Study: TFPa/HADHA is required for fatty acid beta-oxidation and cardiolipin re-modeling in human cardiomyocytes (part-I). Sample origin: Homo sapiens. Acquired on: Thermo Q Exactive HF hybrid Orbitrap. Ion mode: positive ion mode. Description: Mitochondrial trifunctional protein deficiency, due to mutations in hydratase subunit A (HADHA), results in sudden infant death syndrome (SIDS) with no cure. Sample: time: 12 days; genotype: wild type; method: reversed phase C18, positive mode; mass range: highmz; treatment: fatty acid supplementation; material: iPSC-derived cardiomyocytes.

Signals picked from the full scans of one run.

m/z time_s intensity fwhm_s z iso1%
1290.634 148 1.3e7 2 1 78
1318.662 148 1.0e7 2 1 77
1295.587 148 5.5e6 2 1 80
1273.606 148 3.3e6 2 1 72
1931.886 148 2.1e6 2 1 118
1291.134 148 2.0e6 2 1 42
1296.088 148 1.8e6 2 2 239
1360.710 148 1.4e6 2 1 80
1307.124 148 1.2e6 2 2 143
1304.647 148 1.0e6 2 2 132
1293.109 148 9.7e5 2 2 160
1613.737 148 8.7e5 2 2 174
1954.961 148 7.0e5 2 1 123
1625.274 148 5.7e5 2 2 164
1374.725 148 5.3e5 2 1 89
1926.931 148 4.7e5 2 1 128
1932.391 148 4.6e5 2 1 92
1319.163 148 4.3e5 2 1 37
1298.595 148 4.0e5 2 1 25
1608.783 148 3.6e5 2 2 165
1611.265 148 3.3e5 2 2 180
1353.546 148 3.2e5 2 1 79
1622.801 148 3.0e5 2 2 180
1346.693 148 2.6e5 2 1 74
1265.736 256 6.3e5 2 1 68
1740.044 257 1.1e6 2 1 101
1762.025 257 8.0e5 3 1 105
1784.008 257 6.0e5 3 1 118
1718.063 257 5.1e5 2 1 105
1814.058 260 5.4e5 2 1 111
1836.041 260 4.0e5 3 1 109
1742.060 260 2.8e5 2 - -
1792.076 261 7.7e5 2 1 110
1770.094 261 3.7e5 2 1 104
1743.064 261 2.7e5 2 - -
1249.741 261 1.2e7 3 1 68
1227.760 262 2.5e6 3 1 68
1307.700 263 2.7e5 3 1 70
1203.741 274 3.7e5 3 1 69
1485.141 276 1.3e6 5 1 56
1500.098 276 1.1e6 2 1 87
1522.081 276 6.6e5 2 1 97
1507.124 276 5.8e5 2 1 96
1587.178 276 3.7e5 3 1 98
1458.606 277 8.0e5 4 1 57
1489.084 277 6.6e5 5 1 67
1478.116 277 4.1e5 3 1 83
1475.105 277 3.8e5 5 2 151
1826.886 277 3.4e5 2 2 113
1779.409 277 6.7e5 3 2 249
1454.611 277 5.8e5 4 2 176
1467.093 277 5.7e5 3 1 109
1535.157 277 5.4e5 4 1 122
1805.895 277 3.0e5 3 2 135
1406.144 278 5.4e7 3 1 87
1428.125 278 1.7e7 4 1 101
1459.121 278 9.0e6 4 1 86
1428.626 278 4.4e6 3 1 55
1481.103 278 1.9e6 4 - -
1433.104 278 1.6e6 3 1 94
1417.133 278 1.1e6 3 2 191
1483.111 278 9.2e5 5 - -
1512.097 278 4.9e5 3 1 100
1448.120 278 4.9e5 4 1 54
1433.602 278 4.0e5 3 1 61
1768.417 278 3.4e5 3 2 204
1406.941 278 3.2e5 2 1 45
1406.347 278 3.2e5 4 1 89
1897.178 278 3.2e5 2 1 77
1482.107 279 1.9e6 4 - -
1458.106 279 8.2e5 4 - -
1514.106 279 4.7e5 5 1 68
1447.119 279 4.4e5 3 - -
1590.137 279 4.3e5 2 1 75
1453.131 279 3.5e5 2 1 60
1384.042 279 3.2e5 2 1 95
1491.089 279 2.8e5 4 - -
1486.078 279 7.3e5 5 1 103
1612.117 279 6.9e5 2 1 87
1634.101 279 4.1e5 2 1 117
1536.074 279 3.9e5 2 1 93
1509.139 279 3.8e5 5 1 83
1531.117 279 3.0e5 2 2 136
1434.053 282 2.6e5 2 1 85
1512.102 283 3.4e5 2 1 90
1488.105 283 3.6e5 2 1 89
1412.073 283 2.3e6 1 1 86
1514.118 283 3.8e5 2 1 77
1435.128 283 3.3e5 1 1 88
1242.807 284 3.9e5 3 1 80
1750.126 284 3.5e5 2 1 76
1649.091 285 1.2e6 2 1 98
1673.090 285 1.7e6 2 1 150
1696.077 285 8.8e5 2 1 89
1651.098 285 6.1e5 2 - -
1573.058 285 4.4e5 2 1 94
1724.108 286 1.5e6 3 1 87
1746.089 286 4.9e5 2 1 95
1723.104 287 7.6e5 3 - -
1699.101 287 4.2e5 5 1 106
